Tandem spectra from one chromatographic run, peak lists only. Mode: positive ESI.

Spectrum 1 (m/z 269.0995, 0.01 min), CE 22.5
78.1109 1
106.0232 1
116.1433 2
168.0469 1
220.0781 1
260.1288 1
269.0991 100

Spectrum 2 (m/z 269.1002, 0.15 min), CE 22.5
116.1433 3
241.0678 1
251.2005 2
269.0993 100

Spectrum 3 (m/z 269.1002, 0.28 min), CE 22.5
51.0622 1
116.1433 5
147.0076 1
197.7697 1
228.2323 1
269.0993 100

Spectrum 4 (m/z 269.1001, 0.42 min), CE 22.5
116.1429 2
251.1976 2
269.0992 100

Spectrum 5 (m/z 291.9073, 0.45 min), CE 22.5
121.8369 3
127.0416 2
250.8805 23
251.0830 3
268.8909 100
268.9187 5

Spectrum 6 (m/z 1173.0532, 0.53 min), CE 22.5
408.0002 50
414.2720 46
441.2704 100
502.3190 57
635.3943 54
669.4118 44
715.8854 51
828.5045 52
1048.6359 63
1074.6554 55
1173.0646 64

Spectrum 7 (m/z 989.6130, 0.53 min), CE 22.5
441.2699 100
485.2987 96
546.3470 51
590.3723 59
705.4246 56
740.4593 59
767.4688 50
810.5048 51
855.5194 63
898.5553 51
899.5538 58
943.5818 48
986.6215 57
987.6089 58

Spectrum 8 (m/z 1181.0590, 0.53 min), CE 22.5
415.2559 43
448.8949 33
590.3784 35
617.3775 36
723.4389 40
898.5480 100
942.5793 37
986.6147 44
987.6072 43
1060.6804 37
1074.6515 55
1092.6748 55
1118.6899 36
1168.2296 38

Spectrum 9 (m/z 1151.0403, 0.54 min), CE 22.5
441.2709 100
485.2972 49
529.3212 74
617.3750 45
810.5062 83
854.5386 33
898.5583 48
916.5663 74
987.6104 36
1031.6359 45
1074.6580 38
1097.1757 35
1119.6976 36
1136.6998 40

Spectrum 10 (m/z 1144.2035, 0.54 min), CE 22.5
441.2717 96
485.2986 45
503.3155 35
529.3297 45
573.3506 40
617.3746 35
723.4497 42
854.5322 45
1030.6445 100
1031.6150 35
1075.6718 46
1092.6826 84
1118.6986 85
1119.6787 36

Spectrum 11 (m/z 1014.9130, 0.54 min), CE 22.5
441.2694 100
458.2959 81
459.2803 44
485.2994 39
502.3242 44
661.3997 36
679.4241 35
722.4584 45
784.4941 42
828.5251 41
916.5842 44
943.5801 35
986.6151 50
987.6096 80

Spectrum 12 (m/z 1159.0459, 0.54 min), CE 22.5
441.2724 100
458.2981 43
485.2898 53
503.3138 36
529.3246 45
590.3795 43
854.5270 34
898.5544 38
916.5726 44
1030.6335 33
1074.6616 39
1075.6609 41
1119.6997 38
1159.0542 79

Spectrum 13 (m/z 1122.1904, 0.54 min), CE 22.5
441.2695 95
485.2972 75
529.3255 73
546.3501 66
590.3759 69
661.4005 63
898.5640 71
899.5486 78
942.5804 84
960.5941 63
986.6109 80
1075.6643 77
1119.6910 81
1122.2001 100

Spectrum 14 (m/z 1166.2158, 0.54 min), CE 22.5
441.2701 100
485.2974 84
529.3234 71
546.3448 34
573.3546 35
898.5520 56
942.5891 35
986.6048 41
1004.6197 43
1030.6454 34
1074.6599 41
1092.6702 35
1118.6960 36
1162.6962 40

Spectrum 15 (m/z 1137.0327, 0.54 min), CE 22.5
441.2704 100
485.2963 89
529.3245 93
573.3517 92
635.3884 86
678.4308 79
767.4739 74
854.5396 85
898.5564 98
1031.6389 89
1074.6569 76
1075.6613 94
1118.6862 83
1119.6904 96

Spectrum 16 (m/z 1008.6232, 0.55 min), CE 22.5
415.2563 43
441.2705 86
458.2973 72
485.3001 75
546.3510 74
590.3731 41
634.4045 41
766.4779 69
784.4916 39
898.5618 83
942.5870 79
960.5969 42
987.6158 100
1008.6328 40

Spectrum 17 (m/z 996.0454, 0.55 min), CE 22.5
415.2564 68
441.2702 100
485.2979 76
546.3540 65
679.4193 64
784.4944 60
810.5062 58
811.5000 75
828.5199 63
899.5486 88
943.5811 73
960.5986 78
986.6174 78
996.0548 60

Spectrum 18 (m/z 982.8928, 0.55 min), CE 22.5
414.2715 57
415.2582 55
441.2701 100
459.2849 69
485.2996 54
529.3254 53
635.3990 46
722.4593 55
766.4838 47
810.5104 49
828.5236 49
855.5320 59
899.5590 63
916.5621 70

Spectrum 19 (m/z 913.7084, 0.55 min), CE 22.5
415.2563 58
441.2706 100
459.2841 67
547.3398 54
590.3754 47
591.3641 59
679.4199 56
740.4628 65
767.4748 55
810.5129 58
811.4976 53
828.5228 47
855.5285 66
899.5560 52

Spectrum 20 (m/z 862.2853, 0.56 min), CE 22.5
415.2563 100
441.2701 94
459.2832 96
485.2960 90
503.3077 73
529.3221 71
546.3495 67
573.3514 66
679.4213 75
722.4547 70
784.4888 62
811.4986 71
854.5273 62
855.5206 75

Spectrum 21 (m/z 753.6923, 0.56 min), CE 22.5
415.2569 90
441.2706 84
459.2822 81
503.3118 72
547.3323 75
590.3736 44
591.3600 41
635.3907 100
652.4119 69
678.4291 39
679.4173 41
696.4380 76
723.4451 82
740.4645 39

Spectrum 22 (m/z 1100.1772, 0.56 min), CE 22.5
441.2697 100
485.2986 71
502.3249 70
529.3221 91
573.3531 65
617.3732 61
678.4290 61
898.5614 76
916.5696 62
942.5859 74
1030.6422 72
1074.6541 70
1092.6727 68
1100.1921 100

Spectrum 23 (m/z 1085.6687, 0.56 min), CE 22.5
441.2705 100
459.2855 63
485.2983 75
529.3227 68
546.3499 57
573.3532 56
678.4307 55
766.4791 68
898.5557 58
986.6050 57
1004.6257 84
1030.6520 68
1048.6448 62
1075.6614 59

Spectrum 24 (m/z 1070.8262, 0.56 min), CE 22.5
414.2692 83
415.2533 72
441.2692 100
485.2960 72
529.3241 88
590.3781 60
854.5303 56
960.5948 62
986.6165 60
987.6080 60
1004.6248 71
1030.6418 78
1031.6350 73
1070.8347 76

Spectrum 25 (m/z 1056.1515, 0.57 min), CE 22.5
414.2688 76
441.2660 100
485.2967 97
502.3234 63
705.4257 61
766.4794 61
854.5317 62
898.5602 87
916.5692 100
942.5905 73
986.6094 84
1030.6461 61
1031.6390 75
1056.1573 85

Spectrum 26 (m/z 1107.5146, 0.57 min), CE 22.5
414.2713 51
441.2703 100
485.2984 48
502.3245 64
529.3286 62
678.4291 58
942.5889 62
943.5809 61
960.5967 60
986.6130 53
987.6151 53
1031.6317 48
1074.6748 51
1092.6780 53

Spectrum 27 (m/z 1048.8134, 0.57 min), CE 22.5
415.2549 53
441.2697 100
459.2833 53
485.2967 81
546.3499 71
828.5189 57
855.5300 53
898.5658 61
899.5546 58
943.5823 54
960.5945 64
987.6050 69
1004.6233 50
1031.6265 58

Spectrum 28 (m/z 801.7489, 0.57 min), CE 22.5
415.2561 100
441.2706 77
459.2799 93
485.2958 56
503.3091 75
547.3367 75
608.3865 51
635.3925 53
652.4120 47
679.4183 70
723.4474 56
740.4661 57
767.4689 75
784.4930 61

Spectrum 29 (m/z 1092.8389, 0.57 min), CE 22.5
441.2711 100
485.2977 75
529.3246 76
573.3510 77
810.5115 57
916.5695 67
942.5828 60
986.6083 78
987.6107 59
1030.6310 60
1031.6415 62
1074.6704 82
1075.6621 77
1092.8506 73

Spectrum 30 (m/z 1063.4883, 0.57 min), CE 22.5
441.2681 62
485.2951 64
529.3240 44
573.3521 53
590.3759 46
705.4316 42
766.4856 44
810.5096 45
898.5641 44
986.6126 52
1004.6219 47
1030.6423 44
1048.6515 44
1063.4940 100

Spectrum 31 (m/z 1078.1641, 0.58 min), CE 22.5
441.2704 100
485.2966 93
529.3225 73
810.5081 59
854.5262 67
898.5588 57
899.5525 77
943.5806 55
986.6120 62
1004.6185 56
1030.6346 69
1031.6390 66
1074.6622 59
1075.6620 65

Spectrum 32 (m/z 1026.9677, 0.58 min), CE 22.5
415.2562 42
441.2682 100
485.2957 49
529.3238 49
590.3768 48
766.4792 52
828.5192 43
854.5323 47
898.5585 53
899.5627 45
916.5692 43
942.5897 56
986.6149 48
1004.6249 48

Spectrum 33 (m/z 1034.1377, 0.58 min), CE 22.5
415.2560 68
441.2691 100
485.2966 94
503.3097 67
547.3323 80
573.3521 73
811.5010 75
898.5533 82
916.5720 67
942.5850 79
960.5938 67
986.6133 69
1004.6249 73
1030.6403 82

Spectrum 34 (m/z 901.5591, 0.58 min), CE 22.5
415.2541 89
441.2718 97
459.2821 100
485.2968 68
547.3398 63
679.4178 64
767.4804 68
784.4897 58
810.5115 64
854.5317 86
855.5244 73
872.5438 65
898.5605 60
899.5519 74

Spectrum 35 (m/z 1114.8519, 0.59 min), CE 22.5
441.2687 100
458.2966 47
485.2976 75
573.3479 57
678.4290 49
942.5894 57
986.6196 66
1004.6298 68
1030.6429 50
1048.6432 57
1074.6616 54
1075.6570 63
1092.6685 56
1114.8638 55

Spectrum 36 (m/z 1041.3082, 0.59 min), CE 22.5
414.2726 42
415.2574 48
441.2686 100
459.2849 48
485.2963 43
784.4943 43
810.5089 42
872.5453 47
942.5914 42
960.6021 44
986.6097 60
1004.6135 52
1030.6412 57
1041.3083 53

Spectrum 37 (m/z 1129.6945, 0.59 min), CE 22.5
414.2732 44
441.2719 94
529.3220 96
722.4536 87
810.5071 68
811.4926 72
942.5835 43
943.5947 88
960.6036 100
986.6086 76
1030.6406 79
1031.6412 76
1074.6716 77
1118.6921 71

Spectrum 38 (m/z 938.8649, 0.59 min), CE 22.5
415.2558 82
441.2686 100
459.2811 71
485.2976 65
503.3087 57
547.3387 56
573.3511 55
635.3947 55
722.4565 53
767.4736 54
811.5032 68
854.5346 54
898.5648 61
916.5703 64

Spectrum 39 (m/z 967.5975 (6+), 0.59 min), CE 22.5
397.2436 100
414.2694 52
415.2554 51
854.5327 60
943.5833 51
960.5945 68
1030.6366 50
1048.6377 51
1074.6561 53
1092.6779 56
1118.6874 56
1180.7174 51
1312.7950 62
1400.8597 55

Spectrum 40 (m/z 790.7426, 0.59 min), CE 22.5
415.2539 100
441.2714 78
459.2818 97
485.2976 54
496.8076 80
503.3118 72
547.3342 57
635.3890 74
652.4136 68
679.4171 60
696.4402 65
723.4447 67
767.4703 75
784.4934 87

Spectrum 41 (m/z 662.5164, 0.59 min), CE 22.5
415.2531 90
441.2702 70
459.2811 96
460.2847 25
485.2959 25
503.3074 100
520.3345 23
547.3354 89
564.3604 45
590.3749 26
591.3568 92
608.3883 46
635.3834 82
652.4116 63

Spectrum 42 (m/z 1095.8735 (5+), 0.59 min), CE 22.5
397.2435 100
414.2698 27
441.2693 26
485.2987 25
943.5829 29
1004.6192 29
1031.6603 28
1136.6862 27
1216.2461 25
1224.7565 26
1312.8103 36
1383.8348 31
1546.4349 29
1754.0792 26

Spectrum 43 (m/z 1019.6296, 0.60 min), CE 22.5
441.2666 100
485.2988 75
529.3235 74
573.3491 63
617.3765 53
723.4527 53
766.4792 63
828.5223 54
854.5330 68
855.5325 66
916.5748 59
986.6046 53
987.6122 63
1004.6263 65

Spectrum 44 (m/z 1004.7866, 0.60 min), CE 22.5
415.2569 78
441.2703 100
485.2941 74
502.3228 63
547.3411 71
590.3751 62
617.3779 63
634.4051 67
678.4326 70
810.5090 67
899.5527 84
942.5804 75
943.5823 77
987.6022 66

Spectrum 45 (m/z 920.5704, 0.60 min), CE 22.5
414.2717 65
415.2570 57
441.2689 100
459.2838 56
485.2965 54
529.3224 62
546.3486 50
590.3737 49
591.3644 55
635.3940 51
722.4557 56
854.5270 50
872.5453 73
916.5715 61

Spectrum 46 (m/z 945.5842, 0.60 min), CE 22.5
415.2557 78
441.2669 100
459.2857 64
485.2983 74
635.3992 68
722.4582 65
784.4930 66
810.5094 64
828.5200 78
854.5399 79
898.5538 89
899.5588 64
942.5777 99
943.5745 68

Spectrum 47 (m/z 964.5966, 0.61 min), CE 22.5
415.2574 86
441.2710 96
458.2975 70
485.2983 82
573.3506 70
679.4287 61
766.4805 64
810.5087 69
854.5355 96
855.5319 72
899.5553 100
942.5815 98
943.5732 80
960.5928 73

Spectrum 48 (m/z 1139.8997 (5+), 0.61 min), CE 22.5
397.2435 100
441.2701 37
485.2999 36
502.3249 35
987.6069 40
1030.6340 35
1357.8026 37
1427.8688 46
1471.8975 37
1477.5659 39
1532.9066 47
1576.9688 36
2088.2380 39
4514.8857 39

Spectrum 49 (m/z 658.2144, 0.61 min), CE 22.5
415.2529 77
441.2728 56
459.2783 90
476.3048 21
485.2987 40
502.3196 24
503.3078 100
520.3325 19
547.3324 81
591.3632 61
608.3869 46
634.4035 46
635.3890 58
652.4123 40

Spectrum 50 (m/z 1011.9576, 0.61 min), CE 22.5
414.2711 46
441.2723 100
459.2798 45
485.2974 78
546.3524 68
573.3448 79
810.4992 85
854.5389 84
872.5393 83
898.5486 68
942.5943 77
960.5935 47
986.6163 95
1004.6138 66

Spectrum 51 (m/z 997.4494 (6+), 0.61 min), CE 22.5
441.2715 100
458.2946 61
485.2986 74
503.3114 62
573.3524 59
678.4295 56
740.4614 58
986.6112 86
1004.6197 71
1075.6582 71
1207.7448 58
1268.7778 65
1312.8208 58
1356.8438 64

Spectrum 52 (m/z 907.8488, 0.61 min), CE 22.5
415.2560 83
441.2707 100
459.2820 74
485.2982 78
503.3123 66
529.3240 69
591.3630 72
635.3984 65
766.4788 74
810.5093 54
811.4982 79
828.5187 58
898.5599 58
899.5506 65

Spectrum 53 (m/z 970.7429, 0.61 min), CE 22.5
414.2705 40
415.2570 40
441.2715 100
459.2817 41
485.2993 47
529.3238 45
546.3465 47
678.4285 41
811.5010 42
828.5179 44
854.5295 48
872.5353 67
898.5646 42
960.6001 82

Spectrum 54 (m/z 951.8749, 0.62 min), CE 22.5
415.2568 42
441.2707 84
458.2972 80
485.2986 40
503.3122 87
546.3508 39
723.4461 38
740.4749 42
766.4864 42
854.5365 100
899.5627 89
942.5922 38
943.5814 49
951.8792 78

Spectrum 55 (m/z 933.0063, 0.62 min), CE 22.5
414.2702 43
415.2560 41
441.2728 100
459.2810 41
529.3234 46
547.3405 46
573.3500 46
617.3788 74
766.4847 89
811.5070 43
854.5341 81
872.5461 80
898.5582 47
916.5681 80

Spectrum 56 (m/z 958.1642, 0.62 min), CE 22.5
414.2702 42
415.2551 43
441.2709 100
459.2806 48
485.2939 37
529.3223 36
591.3636 35
679.4184 43
723.4417 42
810.5077 40
811.5028 90
854.5377 80
899.5564 47
943.5723 47

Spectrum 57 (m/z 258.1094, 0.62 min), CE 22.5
86.0962 2
104.1067 100
124.9995 3
184.0730 3
258.1094 47

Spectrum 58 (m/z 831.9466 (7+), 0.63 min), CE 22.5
415.2594 61
608.3843 63
767.4691 71
828.5229 60
872.5458 70
881.3585 64
898.5607 82
928.5718 100
929.5811 68
942.7721 60
1004.6144 69
1092.6833 79
1181.7230 61
1815.1533 65

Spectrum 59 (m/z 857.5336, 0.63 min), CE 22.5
441.2700 100
458.2961 49
459.2824 96
503.3103 99
529.3270 48
547.3342 48
608.3883 41
696.4373 42
723.4377 53
740.4620 51
766.4885 54
810.5046 40
854.5382 47
855.5278 55

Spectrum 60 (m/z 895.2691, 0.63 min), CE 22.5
416.2661 30
441.2725 100
457.9575 32
459.2826 40
503.3092 39
564.3661 32
590.3743 38
591.3649 39
634.3958 40
652.4092 45
740.4744 39
784.4947 39
854.5419 38
855.5056 34

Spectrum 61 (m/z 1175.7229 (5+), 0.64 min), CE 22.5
625.6677 45
936.4154 57
1175.7185 100
1380.0869 66
1433.1556 52
1447.8495 75
1532.9153 60
1888.2699 58
2564.5342 72
2573.3774 63
2850.5540 66
3403.6306 70
3911.2300 67
5017.6445 78

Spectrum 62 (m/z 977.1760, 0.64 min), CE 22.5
450.4800 69
558.3118 82
943.5805 100

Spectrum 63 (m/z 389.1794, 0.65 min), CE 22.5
104.1072 21
212.9746 3
214.0065 9
258.1099 100
270.9333 3
271.9637 15
273.9622 11
371.7175 2

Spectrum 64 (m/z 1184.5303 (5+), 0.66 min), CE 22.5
449.2446 59
553.1108 58
570.0566 61
648.4225 62
773.4307 86
931.6268 68
971.8016 74
1596.4640 80
2336.7158 84
2815.9111 79
2947.4858 72
3288.5710 81
4816.8281 92
5668.1406 100

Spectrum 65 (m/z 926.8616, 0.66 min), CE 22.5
1483.2827 86
2891.2749 100

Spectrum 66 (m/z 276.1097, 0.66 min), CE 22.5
79.8752 1
80.9479 4
82.9449 4
91.8938 1
98.9190 1
120.0037 1
149.0456 1
150.0140 17
160.0346 21
182.1095 1
214.9486 2
216.0099 1
217.0727 1
276.1091 100

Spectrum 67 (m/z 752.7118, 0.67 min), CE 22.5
73.0649 4
87.0443 4
89.0597 24
102.0678 4
133.0857 23
177.1122 8
374.7349 4
428.6973 11
430.6964 75
432.6932 100
434.6904 25
483.6997 9
485.6969 13
487.6917 3

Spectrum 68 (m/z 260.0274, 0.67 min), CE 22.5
82.9449 11
90.9767 3
104.1070 31
105.1103 6
106.0239 4
106.1116 6
134.0187 5
144.1020 4
167.9797 49
185.9903 6
198.9743 92
216.9850 6
242.0165 5
260.0269 100

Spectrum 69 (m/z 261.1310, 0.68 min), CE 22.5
80.9478 2
82.9449 4
135.0028 2
142.9483 1
164.9300 3
167.9802 1
198.9747 1
199.9779 1
261.1307 100

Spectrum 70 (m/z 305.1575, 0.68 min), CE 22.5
110.0713 1
112.0869 11
112.8954 1
142.9479 1
150.0549 2
156.0764 2
232.1075 1
243.1232 1
261.1346 4
264.0834 3
270.0876 1
288.0976 1
305.1566 100

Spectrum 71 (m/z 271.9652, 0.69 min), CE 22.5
214.0063 100
271.9647 28

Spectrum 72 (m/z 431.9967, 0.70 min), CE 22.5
80.9479 9
82.9450 3
104.1071 6
160.0347 2
198.8617 4
256.8202 4
258.1099 8
280.0922 6
296.0654 10
374.0367 100

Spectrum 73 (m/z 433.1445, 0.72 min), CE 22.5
80.9478 3
104.1069 22
112.8957 15
176.0407 7
191.0402 5
198.9743 6
221.0184 15
244.8702 2
260.8446 3
280.0919 100
318.8029 4
374.0369 4
375.0397 9
433.1432 12

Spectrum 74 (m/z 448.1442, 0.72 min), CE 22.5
80.9477 6
96.9219 7
104.1069 12
112.8958 6
176.0082 7
176.0407 19
176.0649 11
221.0186 16
243.9287 6
271.9645 22
280.0918 100
374.0363 35
390.0103 32
448.1437 5

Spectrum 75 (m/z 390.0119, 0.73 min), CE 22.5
94.9068 1
112.8959 4
134.0196 1
180.0031 2
185.9595 6
195.9773 1
210.0501 1
214.0067 5
244.8705 1
264.0814 9
271.9644 9
273.9619 4
322.0417 2
390.0107 100

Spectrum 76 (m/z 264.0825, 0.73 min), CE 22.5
96.9216 4
112.8958 10
134.0188 16
164.9300 37
168.9636 3
196.1309 2
196.8777 6
206.0555 11
216.0610 4
220.9985 3
222.8885 4
228.0377 5
246.0714 13
264.0816 100

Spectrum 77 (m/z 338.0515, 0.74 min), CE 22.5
104.1070 17
134.0187 32
164.9302 5
180.9043 5
221.0182 19
280.0569 7
280.0916 100
280.1234 2

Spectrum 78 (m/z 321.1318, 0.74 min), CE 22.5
116.8911 2
135.0028 7
142.9478 1
158.9219 2
164.9301 15
184.9796 3
185.9607 1
200.9752 1
202.8865 1
260.8434 2
262.8421 4
266.8785 4
284.8877 4
321.1306 100

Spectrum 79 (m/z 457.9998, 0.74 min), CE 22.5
112.8958 4
185.9598 3
264.0817 2
271.9642 6
374.0368 56
390.0103 100
411.9938 6

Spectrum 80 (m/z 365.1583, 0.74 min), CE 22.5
90.9765 9
104.1071 3
112.8957 25
158.9644 7
160.9684 3
180.9039 8
191.0405 8
229.9804 8
244.8708 7
260.8444 24
281.0949 10
297.0692 21
297.9678 6
365.1568 100

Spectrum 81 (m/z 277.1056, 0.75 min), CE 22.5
80.9478 4
82.9448 3
90.9766 1
96.9219 1
122.9243 5
124.9226 10
150.9766 6
164.9302 1
180.9044 3
202.8862 1
205.9857 4
218.8592 1
231.0725 1
277.1046 100

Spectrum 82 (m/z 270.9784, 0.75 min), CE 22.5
135.0028 100
164.9301 3
202.8858 11
212.8516 2
220.8962 3

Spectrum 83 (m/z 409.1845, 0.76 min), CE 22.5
58.9203 1
75.8728 1
79.0355 2
100.0696 1
114.8926 2
147.0800 2
164.9304 2
212.8175 2
237.2848 2
251.0481 2
263.1323 3
271.8042 2
294.7917 2
409.1830 100

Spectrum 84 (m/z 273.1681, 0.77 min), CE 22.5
164.9299 2
196.8781 1
273.1669 100

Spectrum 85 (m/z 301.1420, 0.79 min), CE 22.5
96.9218 37
164.9302 34
180.9040 100
186.9119 40
204.9231 12
232.9203 4
254.8991 36
282.8535 17

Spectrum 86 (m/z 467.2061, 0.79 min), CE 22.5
51.9096 1
51.9118 4
165.0235 1
181.9841 1
194.1623 1
229.7764 1
271.0800 2
278.0244 1
347.1445 1
467.2041 100

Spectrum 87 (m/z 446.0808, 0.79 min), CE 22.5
68.0237 18
76.0688 19
173.0291 19
185.1644 19
192.8387 23
242.9257 24
283.7236 23
293.1755 25
446.0794 100

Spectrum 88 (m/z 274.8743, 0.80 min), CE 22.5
122.9244 100
168.9641 5
190.9121 3
207.0147 8
228.0369 5

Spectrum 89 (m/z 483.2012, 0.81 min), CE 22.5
63.9618 3
86.9517 4
287.0523 55
357.1312 33
427.1374 8
463.2234 5
483.1998 100

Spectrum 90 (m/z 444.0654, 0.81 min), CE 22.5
153.0179 100
178.7964 96
219.1320 81
439.8028 89

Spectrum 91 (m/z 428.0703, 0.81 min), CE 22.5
50.9841 1
59.9455 1
320.1556 1
428.0685 100

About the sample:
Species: Homo sapiens
Acquired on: Thermo Q Exactive Orbitrap
Strain: HepG2
Treatment: desaturase inhibitor
Time: 24 h
Method: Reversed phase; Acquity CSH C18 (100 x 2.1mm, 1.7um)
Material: HepG2 cells
Run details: variable: SDC_i
Project: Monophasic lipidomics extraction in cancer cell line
